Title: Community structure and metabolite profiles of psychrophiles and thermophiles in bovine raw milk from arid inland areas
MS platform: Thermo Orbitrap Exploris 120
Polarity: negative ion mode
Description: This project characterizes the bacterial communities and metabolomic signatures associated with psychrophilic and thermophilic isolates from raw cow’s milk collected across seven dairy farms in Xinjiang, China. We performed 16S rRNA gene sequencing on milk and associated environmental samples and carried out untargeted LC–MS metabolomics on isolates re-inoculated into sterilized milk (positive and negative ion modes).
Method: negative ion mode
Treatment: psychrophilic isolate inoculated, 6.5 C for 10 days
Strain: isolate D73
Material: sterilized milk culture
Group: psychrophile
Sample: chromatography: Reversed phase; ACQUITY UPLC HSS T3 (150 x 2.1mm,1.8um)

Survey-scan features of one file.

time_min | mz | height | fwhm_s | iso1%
4.48 | 129.0559 | 8.8e4 | 3 | -
4.48 | 288.0441 | 6.7e4 | 27 | -
4.48 | 327.0153 | 1.4e4 | 7 | -
4.49 | 213.0559 | 7.5e4 | 5 | 16
4.49 | 213.1134 | 1.6e4 | 5 | -
4.49 | 211.1342 | 1.5e4 | 6 | -
4.49 | 386.9699 | 2.0e5 | 27 | 26
4.49 | 351.0404 | 2.3e4 | 25 | -
4.50 | 236.9794 | 5.3e4 | 7 | -
4.50 | 335.0461 | 5.0e4 | 25 | -
4.50 | 219.9841 | 2.2e4 | 3 | -
4.50 | 238.0722 | 1.5e4 | 3 | -
4.51 | 404.9805 | 6.8e4 | 25 | -
4.51 | 539.1481 | 3.2e4 | 2 | 27
4.51 | 280.9833 | 2.5e4 | 3 | -
4.51 | 584.3648 | 1.7e4 | 7 | -
4.51 | 344.9791 | 3.8e4 | 3 | -
4.51 | 287.2231 | 1.4e4 | 8 | -
4.52 | 523.0967 | 6.2e4 | 3 | 20
4.52 | 326.0186 | 2.2e4 | 22 | -
4.53 | 194.9170 | 2.7e4 | 3 | -
4.54 | 309.1711 | 2.3e4 | 2 | -
4.54 | 271.1918 | 2.0e4 | 4 | -
4.54 | 126.0310 | 1.4e4 | 7 | -
4.54 | 285.1347 | 3.2e4 | 2 | -
4.55 | 111.0202 | 6.1e4 | 5 | -
4.55 | 241.1448 | 3.0e4 | 5 | -
4.55 | 194.9175 | 2.2e4 | 2 | -
4.55 | 279.1604 | 1.3e4 | 3 | -
4.55 | 351.0184 | 1.2e4 | 2 | -
4.55 | 353.2336 | 1.4e4 | 5 | -
4.55 | 177.0558 | 1.3e4 | 2 | -
4.56 | 619.2619 | 6.6e4 | 2 | 32
4.56 | 168.0305 | 2.2e4 | 3 | -
4.56 | 274.8907 | 1.3e4 | 18 | -
4.57 | 329.2338 | 3.5e4 | 6 | -
4.57 | 270.0776 | 2.2e4 | 2 | -
4.57 | 129.0559 | 9.9e4 | 5 | -
4.57 | 182.9888 | 2.2e4 | 14 | -
4.57 | 313.1482 | 1.7e4 | 5 | -
4.58 | 161.0609 | 2.2e4 | 2 | -
4.58 | 179.0351 | 3.7e4 | 2 | -
4.59 | 269.0856 | 3.9e4 | 2 | -
4.59 | 151.0403 | 2.6e4 | 5 | -
4.60 | 287.0563 | 4.1e4 | 2 | -
4.60 | 398.9860 | 2.2e4 | 12 | -
4.60 | 263.0574 | 1.7e4 | 2 | -
4.60 | 281.1426 | 1.3e4 | 2 | -
4.60 | 129.0559 | 9.6e4 | 2 | -
4.60 | 283.1918 | 6.4e4 | 2 | 15
4.60 | 241.0508 | 3.5e4 | 2 | -
4.61 | 246.9054 | 3.3e4 | 2 | -
4.61 | 223.0287 | 4.9e4 | 3 | -
4.61 | 348.2393 | 3.3e4 | 2 | -
4.61 | 244.9085 | 2.9e4 | 2 | -
4.61 | 402.9292 | 1.3e4 | 9 | -
4.61 | 223.1340 | 1.3e4 | 3 | -
4.61 | 298.2472 | 1.2e4 | 25 | -
4.61 | 241.0394 | 1.2e4 | 3 | -
4.61 | 243.1604 | 1.2e4 | 5 | -
4.62 | 101.0246 | 9.8e4 | 5 | -
4.62 | 309.1711 | 8.9e4 | 2 | 21
4.62 | 335.0530 | 3.4e4 | 2 | -
4.62 | 191.0352 | 2.8e4 | 2 | -
4.63 | 114.9347 | 8.0e4 | 2 | -
4.63 | 593.1313 | 2.1e4 | 2 | 39
4.63 | 325.1691 | 1.9e4 | 6 | -
4.63 | 100.9338 | 1.5e5 | 9 | -
4.63 | 116.9229 | 1.3e4 | 2 | -
4.64 | 199.1342 | 1.7e4 | 30 | -
4.64 | 196.9844 | 4.9e4 | 3 | -
4.65 | 209.1185 | 2.8e4 | 2 | -
4.65 | 421.1875 | 1.8e4 | 3 | -
4.65 | 215.1655 | 1.3e4 | 5 | -
4.65 | 498.2901 | 8.6e4 | 3 | 29
4.65 | 346.2348 | 1.7e4 | 2 | -
4.65 | 261.1169 | 1.6e4 | 2 | -
4.66 | 129.0559 | 1.0e5 | 4 | -
4.66 | 285.2075 | 3.8e4 | 4 | -
4.66 | 194.8968 | 2.4e4 | 11 | -
4.67 | 587.1096 | 6.7e4 | 2 | -
4.67 | 439.2158 | 2.2e4 | 2 | -
4.67 | 354.9574 | 1.9e4 | 17 | -
4.67 | 687.0353 | 1.4e4 | 2 | -
4.67 | 315.0515 | 3.8e4 | 3 | -
4.67 | 311.0752 | 3.2e4 | 2 | -
4.67 | 320.0424 | 2.3e4 | 2 | -
4.67 | 316.0550 | 1.5e4 | 1 | -
4.67 | 382.9883 | 1.4e4 | 13 | -
4.67 | 258.9994 | 1.2e4 | 3 | -
4.68 | 114.9342 | 1.1e5 | 4 | -
4.68 | 196.0405 | 1.7e4 | 2 | -
4.68 | 100.9338 | 1.8e5 | 2 | -
4.68 | 259.1012 | 2.7e4 | 2 | -
4.69 | 194.9244 | 1.8e4 | 20 | -
4.69 | 227.1291 | 1.7e4 | 7 | -
4.69 | 150.0020 | 1.7e4 | 3 | -
4.69 | 351.9576 | 1.3e4 | 29 | -
4.69 | 103.0039 | 1.3e4 | 3 | -
4.69 | 102.9337 | 2.0e4 | 9 | -
4.69 | 141.0195 | 1.3e4 | 44 | -
4.70 | 309.1710 | 1.4e5 | 3 | 18
4.70 | 111.0202 | 6.3e4 | 87 | -
4.70 | 394.9759 | 3.7e4 | 2 | -
4.70 | 409.0962 | 2.2e4 | 5 | -
4.70 | 101.0246 | 1.0e5 | 65 | -
4.70 | 257.0772 | 3.2e4 | 24 | -
4.70 | 330.9801 | 1.3e4 | 1 | -
4.71 | 269.1315 | 7.5e4 | 2 | -
4.71 | 310.9892 | 4.6e4 | 22 | -
4.71 | 369.1952 | 2.4e4 | 6 | -
4.71 | 441.1064 | 2.2e4 | 3 | -
4.71 | 369.0566 | 1.5e4 | 1 | -
4.71 | 200.9865 | 1.4e4 | 41 | -
4.71 | 475.0358 | 1.3e4 | 1 | -
4.71 | 126.0311 | 1.2e4 | 12 | -
4.71 | 430.9770 | 1.2e5 | 21 | -
4.71 | 220.1462 | 8.3e4 | 2 | -
4.71 | 361.1634 | 8.1e4 | 2 | 20
4.71 | 735.3610 | 7.1e4 | 2 | 29
4.71 | 270.2077 | 6.3e4 | 2 | -
4.71 | 587.3599 | 5.5e4 | 2 | 35
4.71 | 467.2292 | 4.9e4 | 2 | 29
4.71 | 194.9159 | 4.0e4 | 14 | -
4.71 | 391.1069 | 3.4e4 | 2 | -
4.71 | 311.2230 | 2.6e4 | 3 | -
4.71 | 351.1344 | 1.9e4 | 3 | -
4.71 | 433.0938 | 1.8e4 | 2 | -
4.71 | 353.0137 | 1.7e4 | 2 | -
4.71 | 201.1134 | 1.7e4 | 22 | -
4.71 | 373.1660 | 1.6e4 | 2 | -
4.71 | 503.2513 | 1.4e4 | 2 | -
4.71 | 286.9123 | 1.2e4 | 11 | -
4.72 | 423.1340 | 6.7e4 | 2 | 17
4.72 | 411.1121 | 6.0e4 | 2 | 25
4.72 | 124.0406 | 4.4e4 | 272 | -
4.72 | 467.1417 | 4.4e4 | 2 | -
4.72 | 333.0228 | 3.7e4 | 16 | -
4.72 | 134.0474 | 2.8e4 | 19 | -
4.72 | 181.0145 | 2.5e4 | 24 | -
4.72 | 159.0301 | 2.4e4 | 45 | -
4.72 | 407.1564 | 2.2e4 | 2 | -
4.72 | 491.1218 | 2.0e4 | 3 | -
4.72 | 155.0100 | 2.0e4 | 45 | -
4.72 | 352.9997 | 1.8e4 | 18 | -
4.72 | 461.2553 | 1.7e4 | 1 | -
4.72 | 159.8921 | 1.6e4 | 5 | -
4.72 | 508.9547 | 1.6e4 | 25 | -
4.72 | 278.2210 | 1.5e4 | 23 | -
4.72 | 323.1535 | 1.3e4 | 6 | -
4.72 | 445.0060 | 1.3e4 | 12 | -
4.72 | 377.2195 | 1.2e4 | 2 | -
4.72 | 130.0875 | 1.0e5 | 43 | -
4.72 | 327.1639 | 8.1e4 | 4 | 27
4.72 | 118.9271 | 7.5e4 | 20 | -
4.72 | 387.9785 | 4.2e4 | 19 | -
4.72 | 365.1640 | 3.6e4 | 2 | -
4.72 | 306.9983 | 3.0e4 | 20 | -
4.72 | 125.0358 | 1.7e4 | 8 | -
4.72 | 197.9100 | 1.3e4 | 18 | -
4.73 | 256.0731 | 1.3e5 | 27 | -
4.73 | 313.1483 | 2.3e4 | 3 | -
4.73 | 193.0508 | 1.4e4 | 8 | -
4.73 | 350.9677 | 1.3e4 | 3 | -
4.73 | 208.0545 | 1.3e4 | 3 | -
4.73 | 195.9140 | 1.2e4 | 5 | -
4.73 | 182.9935 | 1.2e4 | 8 | -
4.73 | 415.2341 | 1.6e4 | 6 | -
4.74 | 501.1846 | 1.7e4 | 2 | -
4.74 | 274.8904 | 1.5e4 | 37 | -
4.74 | 156.0668 | 1.4e4 | 25 | -
4.74 | 386.9424 | 1.3e4 | 9 | -
4.74 | 140.0355 | 1.2e4 | 24 | -
4.74 | 805.2243 | 1.3e4 | 1 | -
4.74 | 100.9261 | 1.2e4 | 19 | -
4.75 | 705.2987 | 8.0e4 | 2 | 47
4.75 | 348.9713 | 2.3e4 | 37 | -
4.75 | 229.1811 | 1.7e4 | 3 | -
4.75 | 369.2401 | 1.7e4 | 2 | -
4.75 | 114.9348 | 1.1e5 | 2 | -
4.75 | 226.9661 | 1.7e4 | 16 | -
4.76 | 295.1555 | 3.1e4 | 2 | -
4.76 | 545.0643 | 2.3e4 | 14 | -
4.76 | 267.0730 | 2.3e4 | 3 | -
4.76 | 145.0144 | 1.4e4 | 27 | -
4.76 | 640.1323 | 1.2e4 | 4 | -
4.77 | 129.0559 | 1.2e5 | 6 | -
4.77 | 309.9921 | 9.6e4 | 23 | -
4.77 | 327.2181 | 2.2e4 | 4 | -
4.77 | 282.0986 | 1.9e4 | 2 | -
4.77 | 299.0988 | 1.7e4 | 38 | -
4.77 | 229.0507 | 1.6e4 | 2 | -
4.77 | 116.9228 | 1.4e4 | 6 | -
4.77 | 454.8830 | 1.2e4 | 7 | -
4.77 | 201.9063 | 1.2e4 | 6 | -
4.77 | 349.2021 | 1.2e4 | 3 | -
4.77 | 102.9337 | 2.0e4 | 5 | -
4.77 | 413.2218 | 1.7e4 | 6 | -
4.78 | 209.0672 | 8.4e4 | 29 | -
4.78 | 577.1360 | 4.3e4 | 4 | 45
4.78 | 238.0723 | 1.9e4 | 3 | -
4.78 | 573.2353 | 1.4e4 | 2 | -
4.78 | 257.0696 | 1.0e5 | 28 | -
4.78 | 443.0888 | 4.4e4 | 2 | -
4.78 | 221.0317 | 3.4e4 | 2 | -
4.78 | 127.0152 | 3.3e4 | 223 | -
4.78 | 429.9806 | 3.3e4 | 11 | -
4.78 | 325.1484 | 3.1e4 | 4 | -
4.78 | 245.0440 | 3.1e4 | 17 | -
4.78 | 349.9873 | 2.1e4 | 2 | -
4.78 | 543.0144 | 1.7e4 | 2 | -
4.78 | 343.1553 | 1.3e4 | 2 | -
4.79 | 277.1448 | 1.4e5 | 3 | 18
4.79 | 283.1013 | 4.3e4 | 2 | -
4.79 | 377.0701 | 2.2e4 | 2 | -
4.79 | 290.8941 | 2.0e4 | 11 | -
4.79 | 206.1552 | 2.0e4 | 3 | -
4.79 | 367.1797 | 1.3e4 | 7 | -
4.79 | 213.1498 | 1.3e4 | 5 | -
4.79 | 327.9667 | 1.2e4 | 6 | -
4.79 | 128.0355 | 4.6e4 | 165 | -
4.79 | 246.8867 | 3.2e4 | 42 | -
4.79 | 325.1689 | 1.3e4 | 2 | -
4.80 | 239.0676 | 1.0e5 | 2 | 10
4.80 | 651.1221 | 7.5e4 | 2 | 23
4.80 | 247.0409 | 1.3e4 | 4 | -
4.80 | 209.9344 | 1.2e4 | 15 | -
4.80 | 197.9032 | 2.5e4 | 31 | -
4.80 | 432.9755 | 2.0e4 | 9 | -
4.80 | 283.1107 | 5.3e4 | 2 | 14
4.80 | 116.9333 | 3.3e4 | 4 | -
4.80 | 481.1083 | 1.7e4 | 2 | -
4.80 | 286.9763 | 1.7e4 | 3 | -
4.80 | 426.9684 | 1.4e4 | 1 | -
4.81 | 529.1263 | 1.6e4 | 5 | -
4.81 | 186.1138 | 1.2e4 | 6 | -
4.81 | 225.1500 | 1.2e4 | 4 | -
4.82 | 130.0875 | 8.4e4 | 3 | -
4.82 | 425.1033 | 6.2e4 | 3 | 26
4.82 | 273.0771 | 3.6e4 | 2 | -
4.82 | 391.0176 | 1.6e4 | 7 | -
4.82 | 595.3725 | 1.4e4 | 5 | -
4.83 | 329.2338 | 3.1e4 | 4 | -
4.83 | 114.9342 | 1.2e5 | 2 | -
4.83 | 539.1455 | 7.7e4 | 2 | 22
4.83 | 385.1328 | 1.4e4 | 3 | -
4.83 | 215.1655 | 1.2e4 | 7 | -
4.84 | 285.2075 | 1.2e5 | 4 | 20
4.84 | 431.9775 | 4.2e4 | 20 | -
4.84 | 118.9329 | 2.8e4 | 59 | -
4.84 | 227.1655 | 1.4e4 | 10 | -
4.85 | 287.2232 | 4.8e4 | 3 | -
4.85 | 194.8942 | 3.4e4 | 56 | -
4.85 | 105.0195 | 1.4e4 | 31 | -
4.85 | 329.1527 | 1.2e4 | 4 | -
4.85 | 833.6118 | 1.3e4 | 3 | -
4.85 | 355.2490 | 1.2e4 | 5 | -
4.86 | 305.1763 | 1.9e4 | 2 | -
4.86 | 271.0615 | 1.8e4 | 2 | -
4.86 | 130.0875 | 8.8e4 | 3 | -
4.86 | 287.1221 | 4.9e4 | 2 | -
4.86 | 194.8969 | 2.6e4 | 12 | -
4.86 | 282.1173 | 1.8e4 | 2 | -
4.86 | 325.1692 | 1.7e4 | 2 | -
4.87 | 444.9736 | 3.1e4 | 2 | -
4.87 | 905.4920 | 1.7e4 | 3 | 82
4.87 | 269.0458 | 1.4e4 | 3 | -
4.87 | 381.8930 | 1.3e4 | 1 | -
4.87 | 281.1428 | 1.3e4 | 2 | -
4.88 | 118.9271 | 6.7e4 | 7 | -
4.88 | 263.1292 | 4.3e4 | 2 | -
4.88 | 241.1448 | 2.4e4 | 4 | -
4.88 | 416.9599 | 1.4e4 | 30 | -
4.88 | 268.8687 | 1.4e4 | 34 | -
4.88 | 286.9122 | 1.3e4 | 10 | -
4.88 | 223.1341 | 1.3e4 | 3 | -
4.88 | 869.5150 | 1.3e4 | 2 | -
4.88 | 327.1640 | 5.3e4 | 4 | 18
4.88 | 194.9174 | 3.6e4 | 14 | -
4.88 | 417.3226 | 1.8e4 | 2 | -
4.89 | 541.1616 | 2.5e4 | 2 | -
4.89 | 247.0006 | 1.5e4 | 1 | -
4.89 | 315.1370 | 2.3e4 | 3 | -
4.89 | 311.1868 | 1.5e4 | 2 | -
4.90 | 337.0158 | 1.5e4 | 41 | -
4.90 | 341.1793 | 7.7e4 | 8 | 19
4.90 | 116.9342 | 1.8e4 | 9 | -
4.91 | 202.0512 | 2.6e4 | 2 | -
4.91 | 177.0559 | 2.4e4 | 4 | -
4.91 | 474.9675 | 1.3e5 | 2 | 11
4.91 | 331.1048 | 2.0e4 | 2 | -
4.91 | 102.9339 | 1.6e4 | 10 | -
4.91 | 715.1347 | 5.4e4 | 2 | 22
4.91 | 164.0355 | 1.4e4 | 21 | -
4.91 | 191.9466 | 1.3e4 | 20 | -
4.91 | 815.0598 | 1.2e4 | 1 | -
4.92 | 213.0957 | 7.8e4 | 2 | -
4.92 | 249.1500 | 1.4e4 | 3 | -
4.92 | 891.2601 | 1.4e4 | 1 | -
4.92 | 118.9270 | 7.1e4 | 3 | -
4.92 | 791.3358 | 6.4e4 | 2 | 46
4.92 | 374.2551 | 3.5e4 | 3 | -
4.92 | 336.8991 | 1.2e4 | 7 | -
4.93 | 316.0178 | 1.8e5 | 2 | 12
4.93 | 286.2110 | 1.4e4 | 2 | -
4.93 | 369.1951 | 1.2e4 | 2 | -
4.93 | 226.0653 | 1.2e4 | 10 | -
4.93 | 277.1448 | 9.9e4 | 2 | 15
4.93 | 373.0075 | 1.3e4 | 25 | -
4.94 | 645.3397 | 2.5e4 | 2 | -
4.94 | 116.9342 | 1.8e4 | 1 | -
4.94 | 194.9166 | 3.4e4 | 8 | -
4.94 | 541.1608 | 2.0e4 | 2 | -
4.94 | 230.9091 | 1.2e4 | 4 | -
4.95 | 593.1390 | 2.7e4 | 3 | -
4.95 | 545.1214 | 2.3e4 | 2 | -
4.95 | 339.0399 | 1.5e4 | 2 | -
4.95 | 135.0315 | 1.3e4 | 19 | -
4.96 | 314.9392 | 7.3e4 | 3 | 19
4.96 | 607.0276 | 3.9e4 | 2 | -
4.96 | 339.1637 | 3.5e4 | 8 | -
4.96 | 351.1845 | 2.0e4 | 2 | -
4.96 | 570.0975 | 2.0e4 | 2 | -
4.96 | 176.8951 | 3.9e4 | 62 | -
4.96 | 165.0560 | 3.5e4 | 3 | -
4.96 | 318.9332 | 2.6e4 | 2 | -
4.96 | 164.9275 | 1.9e4 | 52 | -
4.96 | 325.1691 | 1.3e4 | 1 | -
4.97 | 118.9270 | 7.3e4 | 3 | -
4.97 | 194.8968 | 2.0e4 | 7 | -
4.97 | 609.3880 | 1.4e4 | 3 | -
4.97 | 116.9234 | 1.5e4 | 6 | -
4.97 | 642.0931 | 1.3e4 | 16 | -
4.98 | 297.1157 | 3.8e4 | 3 | -
4.98 | 555.9985 | 1.2e4 | 8 | -
4.98 | 251.1655 | 3.4e4 | 4 | -
4.98 | 281.1429 | 1.5e4 | 2 | -
4.99 | 453.2292 | 1.5e4 | 3 | -
4.99 | 129.0559 | 1.1e5 | 47 | 9
4.99 | 130.0875 | 9.6e4 | 14 | -
4.99 | 118.9270 | 6.2e4 | 1 | -
4.99 | 415.0472 | 4.6e4 | 2 | 37
4.99 | 360.1089 | 2.7e4 | 2 | -
4.99 | 333.0904 | 1.9e4 | 3 | -
4.99 | 166.0511 | 1.4e4 | 15 | -
4.99 | 333.2077 | 1.4e4 | 2 | -
4.99 | 341.1089 | 1.3e4 | 7 | -
5.00 | 297.1628 | 3.5e4 | 2 | -
5.00 | 194.9175 | 3.5e4 | 6 | -
5.00 | 315.2546 | 1.4e4 | 2 | -
5.00 | 235.9955 | 1.3e4 | 5 | -
5.00 | 267.1604 | 1.2e4 | 4 | -
5.01 | 297.2075 | 2.1e4 | 2 | -
5.01 | 388.9194 | 1.9e4 | 2 | -
5.01 | 471.0396 | 1.7e4 | 2 | -
5.01 | 158.0097 | 1.3e4 | 5 | -
5.02 | 194.9174 | 2.8e4 | 2 | -
5.02 | 386.9226 | 1.6e4 | 2 | -
5.02 | 390.9161 | 1.4e4 | 2 | -
5.02 | 372.8087 | 1.4e4 | 24 | -
5.02 | 779.1467 | 4.7e4 | 2 | 23
5.02 | 129.0195 | 3.2e4 | 34 | -
5.02 | 309.2076 | 2.3e4 | 7 | -
5.03 | 152.0355 | 1.2e5 | 5 | 8
5.03 | 118.9270 | 7.5e4 | 3 | -
5.03 | 291.1605 | 2.5e4 | 5 | -
5.03 | 350.8970 | 1.1e5 | 2 | 14
5.03 | 348.9000 | 8.4e4 | 2 | 17
5.03 | 335.2233 | 2.8e4 | 2 | -
5.03 | 483.2063 | 2.5e4 | 2 | -
5.03 | 182.0210 | 1.5e4 | 1 | -
5.03 | 121.9998 | 1.2e4 | 21 | -
5.04 | 494.9705 | 2.7e4 | 2 | -
5.04 | 114.9343 | 1.3e5 | 7 | -
5.04 | 385.0357 | 5.4e4 | 3 | -
5.04 | 194.9174 | 3.1e4 | 2 | -
5.04 | 183.0049 | 1.4e4 | 35 | -
5.05 | 341.1793 | 6.1e4 | 4 | 25
5.05 | 336.9829 | 2.0e4 | 2 | -
5.05 | 312.9637 | 1.4e4 | 22 | -
5.05 | 309.1715 | 1.2e4 | 6 | -
5.05 | 186.1138 | 1.8e4 | 5 | -
5.05 | 318.1845 | 1.2e4 | 1 | -
5.06 | 382.1329 | 6.3e4 | 2 | 30
5.06 | 355.1951 | 5.8e4 | 9 | 23
5.06 | 353.1793 | 2.6e4 | 10 | -
5.06 | 161.0359 | 2.5e4 | 3 | -
5.06 | 693.1687 | 1.8e4 | 2 | -
5.06 | 211.0402 | 1.3e4 | 4 | -
5.06 | 257.0348 | 7.0e4 | 2 | -
5.06 | 363.0517 | 4.5e4 | 2 | -
5.06 | 276.9320 | 2.2e4 | 31 | -
5.06 | 315.0403 | 1.7e4 | 2 | -
5.06 | 180.9894 | 1.5e4 | 15 | -
5.07 | 118.9270 | 7.3e4 | 2 | -
5.07 | 243.1968 | 2.0e4 | 3 | -
5.07 | 319.1917 | 1.3e4 | 3 | -
5.07 | 552.1813 | 1.3e4 | 6 | -
5.07 | 249.1499 | 1.4e5 | 2 | 17
5.07 | 394.8679 | 2.7e4 | 28 | -
